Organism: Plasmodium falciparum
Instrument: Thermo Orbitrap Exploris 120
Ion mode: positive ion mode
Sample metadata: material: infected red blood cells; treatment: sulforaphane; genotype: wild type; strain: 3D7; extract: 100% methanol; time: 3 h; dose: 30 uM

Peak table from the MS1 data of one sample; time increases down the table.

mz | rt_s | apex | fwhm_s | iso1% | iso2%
227.183 | 470 | 3.0e5 | 9 | - | -
486.123 | 470 | 2.7e5 | 23 | - | -
235.075 | 471 | 4.9e5 | 24 | - | -
453.370 | 471 | 3.0e5 | 7 | - | -
1000.694 | 471 | 2.7e5 | 37 | - | -
598.418 | 471 | 2.5e5 | 79 | - | -
192.138 | 472 | 5.0e5 | 53 | - | -
685.300 | 472 | 4.8e5 | 18 | 100 | -
393.311 | 472 | 4.3e5 | 29 | - | -
759.223 | 472 | 4.1e5 | 17 | - | -
855.100 | 472 | 3.0e5 | 8 | - | -
313.071 | 473 | 9.9e5 | 8 | - | -
684.583 | 473 | 4.9e5 | 9 | - | -
684.482 | 473 | 3.6e5 | 28 | - | -
182.190 | 473 | 3.1e5 | 39 | - | -
213.095 | 474 | 5.7e5 | 4 | - | -
948.374 | 474 | 4.8e5 | 35 | - | -
679.481 | 474 | 4.8e5 | 26 | - | -
511.288 | 474 | 3.2e5 | 23 | - | -
242.158 | 474 | 2.3e5 | 8 | - | -
144.982 | 475 | 1.4e6 | 15 | - | -
924.483 | 475 | 4.2e5 | 17 | - | -
104.107 | 475 | 3.4e5 | 12 | - | -
243.171 | 475 | 2.2e5 | 11 | - | -
302.125 | 476 | 5.1e5 | 7 | - | -
319.140 | 476 | 4.9e5 | 17 | - | -
760.312 | 476 | 4.4e5 | 17 | - | -
679.353 | 476 | 2.8e5 | 12 | - | -
215.094 | 476 | 2.5e5 | 68 | - | -
453.193 | 477 | 4.5e5 | 19 | - | -
343.173 | 477 | 3.1e5 | 29 | - | -
734.278 | 477 | 2.8e5 | 7 | - | -
360.180 | 477 | 2.4e5 | 13 | - | -
276.728 | 478 | 5.1e5 | 35 | - | -
923.815 | 478 | 4.5e5 | 20 | - | -
182.104 | 478 | 4.4e5 | 8 | - | -
453.377 | 478 | 2.9e5 | 6 | - | -
176.128 | 478 | 2.3e5 | 32 | - | -
678.350 | 479 | 9.3e5 | 16 | - | -
145.134 | 479 | 3.7e5 | 27 | - | -
255.109 | 480 | 3.6e5 | 21 | - | -
760.537 | 480 | 3.6e5 | 27 | - | -
375.145 | 480 | 1.2e6 | 12 | - | -
476.329 | 480 | 5.5e5 | 32 | - | -
213.087 | 480 | 5.0e5 | 6 | - | -
340.246 | 480 | 4.8e5 | 32 | - | -
213.178 | 480 | 2.8e5 | 10 | - | -
343.307 | 480 | 2.6e5 | 12 | - | -
213.123 | 481 | 7.1e5 | 19 | - | -
285.241 | 481 | 5.7e5 | 11 | - | -
138.043 | 481 | 5.1e5 | 12 | - | -
855.476 | 481 | 3.2e5 | 25 | - | -
211.180 | 481 | 2.7e5 | 12 | - | -
556.218 | 482 | 6.1e5 | 12 | - | -
273.084 | 482 | 4.3e5 | 6 | - | -
370.110 | 482 | 4.0e5 | 20 | - | -
234.145 | 482 | 2.9e5 | 9 | - | -
540.117 | 482 | 2.7e5 | 8 | - | -
278.613 | 483 | 4.6e5 | 15 | - | -
475.326 | 484 | 2.0e6 | 36 | - | -
452.199 | 484 | 5.6e5 | 36 | - | -
581.341 | 484 | 4.6e5 | 14 | - | -
432.183 | 484 | 3.8e5 | 38 | - | -
469.339 | 484 | 3.7e5 | 4 | - | -
680.013 | 484 | 3.5e5 | 6 | - | -
515.161 | 485 | 7.7e5 | 39 | - | -
926.392 | 485 | 7.5e5 | 5 | - | -
466.197 | 485 | 5.5e5 | 10 | - | -
820.848 | 485 | 4.6e5 | 12 | - | -
538.119 | 485 | 4.2e5 | 18 | - | -
350.186 | 485 | 4.1e5 | 42 | - | -
112.050 | 485 | 4.0e5 | 11 | - | -
240.117 | 485 | 3.7e5 | 4 | - | -
198.087 | 485 | 3.3e5 | 15 | - | -
964.894 | 485 | 2.9e5 | 17 | 152 | -
734.779 | 485 | 2.7e5 | 10 | - | -
99.091 | 485 | 2.5e5 | 9 | - | -
170.140 | 485 | 2.3e5 | 7 | - | -
499.187 | 486 | 2.1e6 | 44 | 22 | 16
328.190 | 486 | 1.2e6 | 47 | - | -
239.146 | 486 | 7.8e5 | 16 | - | -
765.383 | 486 | 4.9e5 | 12 | - | -
239.062 | 486 | 4.2e5 | 5 | - | -
213.095 | 486 | 2.6e5 | 7 | - | -
193.134 | 486 | 2.2e5 | 5 | - | -
130.050 | 487 | 8.8e5 | 5 | - | -
412.796 | 487 | 4.7e5 | 6 | - | -
885.409 | 487 | 4.6e5 | 6 | - | -
80.037 | 487 | 2.9e5 | 12 | - | -
753.260 | 488 | 6.2e5 | 18 | - | -
939.896 | 488 | 6.2e5 | 12 | 79 | -
739.282 | 488 | 5.3e5 | 19 | 44 | -
818.367 | 488 | 4.1e5 | 15 | - | -
836.852 | 488 | 3.8e5 | 12 | - | -
331.254 | 488 | 3.3e5 | 5 | - | -
822.348 | 488 | 2.6e5 | 12 | - | -
245.150 | 488 | 2.6e5 | 30 | - | -
471.354 | 489 | 1.8e6 | 62 | - | -
964.393 | 489 | 7.6e5 | 10 | 58 | -
159.149 | 489 | 3.6e5 | 9 | - | -
